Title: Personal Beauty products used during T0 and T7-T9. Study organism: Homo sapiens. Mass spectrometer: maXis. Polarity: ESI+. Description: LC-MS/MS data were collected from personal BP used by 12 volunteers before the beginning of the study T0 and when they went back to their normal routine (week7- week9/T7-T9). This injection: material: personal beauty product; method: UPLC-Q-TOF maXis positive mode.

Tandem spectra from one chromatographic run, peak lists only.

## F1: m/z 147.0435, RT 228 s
```
88.951 | 131
90.946 | 135
103.054 | 145
109.061 | 242
116.024 | 194
126.061 | 225
126.848 | 214
130.002 | 187
130.075 | 197
132.059 | 232
135.986 | 208
138.071 | 253
147.042 | 1000
```

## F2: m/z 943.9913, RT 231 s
```
157.077 | 483
264.941 | 228
340.216 | 282
359.220 | 188
435.920 | 275
448.954 | 289
472.827 | 289
612.208 | 282
670.293 | 443
679.414 | 215
720.973 | 342
727.130 | 242
727.795 | 221
735.765 | 201
744.478 | 389
761.629 | 269
922.001 | 215
943.992 | 1000
```

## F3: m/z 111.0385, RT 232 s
```
79.029 | 633
86.999 | 367
88.022 | 1000
90.012 | 523
90.080 | 138
91.027 | 716
94.038 | 514
96.007 | 633
97.025 | 523
99.012 | 486
99.030 | 624
100.010 | 587
105.101 | 156
```

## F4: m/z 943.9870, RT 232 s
```
132.984 | 273
268.031 | 222
268.972 | 348
408.887 | 252
486.012 | 187
489.335 | 247
572.984 | 217
661.306 | 212
680.305 | 192
691.431 | 283
701.146 | 222
704.947 | 172
707.034 | 167
756.667 | 182
771.173 | 182
823.479 | 131
841.547 | 242
943.989 | 1000
```

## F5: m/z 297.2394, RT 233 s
```
87.092 | 369
99.083 | 262
111.113 | 113
125.037 | 506
153.978 | 280
163.147 | 256
164.149 | 315
195.119 | 292
196.129 | 256
197.227 | 506
239.233 | 250
240.234 | 357
257.270 | 179
258.247 | 208
275.262 | 322
280.015 | 303
292.793 | 137
297.237 | 1000
```

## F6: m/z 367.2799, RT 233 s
```
107.046 | 514
195.137 | 1000
214.847 | 486
218.749 | 55
222.007 | 376
287.069 | 193
307.118 | 275
316.873 | 321
324.026 | 211
350.271 | 312
365.129 | 293
365.749 | 138
```

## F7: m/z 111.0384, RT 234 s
```
79.017 | 333
87.005 | 475
88.021 | 1000
96.007 | 550
97.030 | 467
99.010 | 450
100.032 | 400
102.110 | 275
111.042 | 367
```

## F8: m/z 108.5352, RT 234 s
```
77.995 | 920
80.900 | 889
81.071 | 1000
96.007 | 730
106.034 | 810
```

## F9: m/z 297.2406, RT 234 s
```
140.005 | 218
151.149 | 284
159.004 | 178
177.163 | 218
179.177 | 259
229.080 | 244
237.105 | 244
246.128 | 350
256.270 | 244
257.145 | 325
257.248 | 371
269.093 | 228
271.076 | 234
275.104 | 178
275.262 | 284
277.943 | 264
293.116 | 198
297.240 | 1000
```

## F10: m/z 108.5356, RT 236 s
```
75.946 | 756
77.997 | 590
87.005 | 1000
96.007 | 1000
98.016 | 833
```

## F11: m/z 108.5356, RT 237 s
```
87.005 | 1000
89.952 | 833
90.963 | 639
96.009 | 792
```

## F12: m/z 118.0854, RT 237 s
```
106.522 | 306
118.085 | 1000
```

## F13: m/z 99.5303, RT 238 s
```
87.001 | 957
88.001 | 1000
```

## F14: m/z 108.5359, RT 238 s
```
87.001 | 658
93.028 | 164
93.587 | 206
98.508 | 1000
```

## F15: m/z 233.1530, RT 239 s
```
127.068 | 264
137.131 | 480
159.074 | 424
177.089 | 256
186.014 | 312
187.135 | 368
189.014 | 136
189.167 | 480
191.080 | 432
191.160 | 392
209.070 | 304
233.156 | 1000
```

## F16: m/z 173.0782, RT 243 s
```
83.047 | 95
107.077 | 379
114.091 | 343
116.970 | 219
137.133 | 254
138.127 | 373
140.945 | 213
156.998 | 65
173.081 | 1000
```

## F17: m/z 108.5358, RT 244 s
```
86.499 | 235
87.003 | 282
89.505 | 196
98.512 | 1000
98.581 | 36
98.797 | 246
```

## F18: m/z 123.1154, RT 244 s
```
79.016 | 775
88.020 | 444
89.023 | 400
90.990 | 137
91.025 | 844
91.062 | 69
93.038 | 75
93.090 | 112
97.026 | 1000
100.029 | 69
100.852 | 62
102.033 | 456
111.038 | 363
114.937 | 300
```

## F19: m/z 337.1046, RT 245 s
```
101.058 | 345
126.034 | 327
151.103 | 321
179.140 | 424
209.110 | 327
218.029 | 291
223.027 | 291
257.136 | 255
277.056 | 291
281.114 | 333
283.061 | 236
293.123 | 315
297.162 | 218
313.193 | 291
319.196 | 273
334.997 | 218
335.175 | 279
337.104 | 1000
```

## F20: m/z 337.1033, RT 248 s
```
184.026 | 182
191.028 | 262
231.079 | 105
235.940 | 182
272.095 | 141
275.156 | 217
306.972 | 93
313.890 | 102
318.134 | 77
319.288 | 102
329.099 | 182
335.233 | 83
337.100 | 1000
```

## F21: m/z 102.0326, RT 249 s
```
88.020 | 1000
92.112 | 196
97.026 | 554
97.042 | 209
```

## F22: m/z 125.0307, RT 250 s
```
84.958 | 312
113.031 | 596
125.033 | 1000
```

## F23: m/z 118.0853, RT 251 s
```
118.059 | 260
118.086 | 1000
118.290 | 166
```

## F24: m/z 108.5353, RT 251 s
```
86.004 | 475
89.959 | 750
96.011 | 1000
```

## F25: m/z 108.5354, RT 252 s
```
87.004 | 1000
96.003 | 692
98.014 | 795
```

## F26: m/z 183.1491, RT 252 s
```
97.968 | 415
123.042 | 237
125.985 | 542
141.955 | 475
146.984 | 542
156.136 | 525
159.970 | 1000
165.050 | 339
165.113 | 636
167.112 | 449
173.083 | 585
```

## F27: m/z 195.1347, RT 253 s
```
89.056 | 402
93.069 | 375
96.087 | 357
97.992 | 544
109.102 | 366
113.941 | 500
138.057 | 571
154.974 | 438
158.974 | 554
171.111 | 562
177.018 | 170
180.100 | 188
190.987 | 402
195.133 | 1000
```

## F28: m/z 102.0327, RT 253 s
```
79.018 | 1000
84.958 | 124
88.024 | 853
97.027 | 332
100.032 | 313
```

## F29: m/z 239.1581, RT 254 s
```
95.084 | 202
102.968 | 221
109.100 | 169
148.057 | 199
149.060 | 172
179.987 | 163
183.087 | 172
187.195 | 175
191.031 | 157
199.015 | 115
203.142 | 133
214.812 | 121
217.132 | 205
223.129 | 169
239.161 | 1000
```

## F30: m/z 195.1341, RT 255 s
```
79.038 | 226
85.024 | 251
95.082 | 251
109.099 | 371
135.046 | 208
142.064 | 251
150.093 | 277
153.050 | 251
154.962 | 277
155.142 | 283
173.081 | 226
176.150 | 541
176.976 | 302
195.137 | 1000
```

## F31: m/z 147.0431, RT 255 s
```
103.051 | 140
110.006 | 193
134.064 | 179
147.044 | 1000
```

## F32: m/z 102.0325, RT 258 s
```
79.018 | 741
88.021 | 1000
97.027 | 660
```

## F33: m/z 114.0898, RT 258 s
```
113.967 | 128
114.091 | 1000
114.156 | 65
```

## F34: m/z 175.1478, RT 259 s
```
93.070 | 192
105.036 | 397
105.069 | 305
116.975 | 340
119.085 | 447
119.106 | 319
125.057 | 496
132.966 | 461
133.100 | 447
134.066 | 433
139.984 | 305
147.114 | 333
151.994 | 503
154.818 | 227
161.087 | 539
175.151 | 1000
```

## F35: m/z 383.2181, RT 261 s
```
82.095 | 94
84.957 | 71
140.064 | 83
175.153 | 53
181.117 | 100
193.153 | 71
203.077 | 100
203.103 | 1000
203.142 | 82
204.107 | 281
205.128 | 57
221.115 | 149
239.874 | 85
244.039 | 65
274.161 | 47
318.142 | 79
321.826 | 78
383.222 | 82
```

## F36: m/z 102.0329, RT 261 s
```
79.016 | 1000
88.022 | 612
91.027 | 308
97.029 | 278
```

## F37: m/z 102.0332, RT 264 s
```
79.017 | 472
88.022 | 1000
89.019 | 493
97.029 | 458
```

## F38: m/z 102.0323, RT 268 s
```
79.016 | 460
84.957 | 207
88.023 | 1000
88.085 | 50
97.025 | 444
```

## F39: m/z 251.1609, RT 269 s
```
91.050 | 246
149.081 | 243
153.071 | 243
175.147 | 162
177.134 | 191
191.146 | 224
194.129 | 165
207.083 | 243
209.041 | 162
211.009 | 180
212.134 | 198
221.131 | 254
222.137 | 202
230.143 | 191
233.151 | 173
241.116 | 235
244.213 | 224
251.161 | 1000
```

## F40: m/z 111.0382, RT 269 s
```
77.999 | 670
87.001 | 423
88.024 | 928
90.006 | 691
91.026 | 660
92.057 | 557
96.014 | 742
97.029 | 1000
```

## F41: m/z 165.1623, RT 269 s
```
95.087 | 424
109.098 | 904
123.011 | 488
125.063 | 392
134.066 | 1000
142.047 | 384
143.073 | 840
143.994 | 368
147.042 | 496
148.117 | 472
148.977 | 240
152.072 | 488
155.080 | 592
165.161 | 688
```

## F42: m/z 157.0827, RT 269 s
```
90.975 | 178
97.986 | 178
134.061 | 298
140.952 | 151
146.077 | 256
157.082 | 1000
```

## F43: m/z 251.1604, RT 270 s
```
83.009 | 613
95.082 | 204
105.070 | 331
139.072 | 221
169.984 | 254
173.007 | 414
175.142 | 309
191.104 | 486
200.133 | 260
206.094 | 337
212.133 | 309
217.088 | 282
217.155 | 226
219.095 | 503
221.137 | 320
223.027 | 204
235.165 | 309
251.159 | 1000
```

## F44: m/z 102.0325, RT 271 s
```
79.017 | 510
84.959 | 297
88.022 | 1000
91.024 | 270
91.944 | 127
97.025 | 579
```

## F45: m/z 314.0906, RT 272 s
```
93.070 | 196
125.032 | 214
165.055 | 1000
166.052 | 205
173.146 | 186
175.142 | 301
197.080 | 432
202.040 | 183
205.012 | 283
225.021 | 180
237.004 | 189
241.037 | 366
253.072 | 196
257.034 | 186
259.052 | 189
271.044 | 326
272.051 | 236
289.055 | 186
```

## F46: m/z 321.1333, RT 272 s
```
105.068 | 310
151.101 | 548
164.042 | 536
165.050 | 363
175.145 | 357
197.080 | 530
205.017 | 315
210.014 | 369
211.136 | 363
214.092 | 625
223.098 | 1000
225.060 | 423
232.129 | 494
241.034 | 518
275.163 | 333
279.088 | 315
286.103 | 333
304.296 | 303
```

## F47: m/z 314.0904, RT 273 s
```
137.094 | 481
149.055 | 546
163.027 | 593
165.056 | 1000
166.052 | 602
178.996 | 481
197.079 | 750
217.026 | 769
218.047 | 685
220.898 | 444
234.069 | 546
235.028 | 454
235.064 | 398
267.091 | 537
271.046 | 426
273.001 | 685
277.182 | 537
280.045 | 472
```

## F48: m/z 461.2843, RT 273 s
```
183.135 | 295
191.108 | 224
219.096 | 365
233.072 | 256
233.105 | 353
233.148 | 1000
234.157 | 321
235.162 | 314
244.925 | 295
246.059 | 276
249.109 | 327
251.123 | 1000
252.133 | 256
273.148 | 244
321.237 | 295
334.971 | 353
359.182 | 250
371.091 | 244
```

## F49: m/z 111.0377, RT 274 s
```
87.002 | 805
97.024 | 375
99.008 | 1000
99.135 | 430
102.032 | 633
111.036 | 562
```

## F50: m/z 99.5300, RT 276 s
```
83.047 | 982
88.022 | 947
97.026 | 1000
```

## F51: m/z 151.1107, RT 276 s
```
89.062 | 362
91.052 | 289
97.063 | 356
109.067 | 436
109.102 | 389
110.091 | 423
115.951 | 342
124.094 | 322
132.002 | 470
151.111 | 1000
```

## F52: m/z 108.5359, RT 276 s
```
95.008 | 261
96.003 | 177
98.512 | 1000
104.515 | 62
```

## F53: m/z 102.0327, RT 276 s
```
79.020 | 400
84.961 | 360
87.990 | 411
88.021 | 1000
100.035 | 366
```

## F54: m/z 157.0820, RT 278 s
```
98.000 | 216
123.055 | 64
137.968 | 199
139.014 | 304
139.105 | 228
157.082 | 1000
```

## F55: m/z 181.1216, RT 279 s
```
97.966 | 214
100.030 | 427
126.048 | 379
128.060 | 194
130.963 | 204
136.125 | 238
141.957 | 194
143.997 | 243
145.101 | 189
156.138 | 223
159.970 | 291
162.007 | 413
181.121 | 1000
```

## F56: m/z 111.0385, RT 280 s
```
87.005 | 1000
88.020 | 343
90.006 | 466
95.989 | 41
100.025 | 260
```

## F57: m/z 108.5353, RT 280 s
```
78.073 | 655
86.005 | 724
86.975 | 712
87.001 | 874
96.007 | 1000
```

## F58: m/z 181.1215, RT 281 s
```
97.990 | 329
107.036 | 359
125.054 | 318
125.077 | 212
128.971 | 335
135.115 | 323
141.971 | 212
143.999 | 353
157.969 | 294
181.123 | 1000
```

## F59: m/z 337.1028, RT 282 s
```
151.096 | 288
153.099 | 250
189.093 | 171
214.212 | 225
223.096 | 229
254.056 | 183
260.973 | 262
261.056 | 233
277.167 | 229
279.151 | 200
295.182 | 246
301.183 | 225
314.133 | 188
314.175 | 208
317.213 | 208
329.200 | 213
331.238 | 213
337.104 | 1000
```

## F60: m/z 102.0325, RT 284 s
```
78.020 | 140
79.017 | 352
84.909 | 31
85.026 | 238
88.022 | 1000
97.005 | 301
97.030 | 389
```
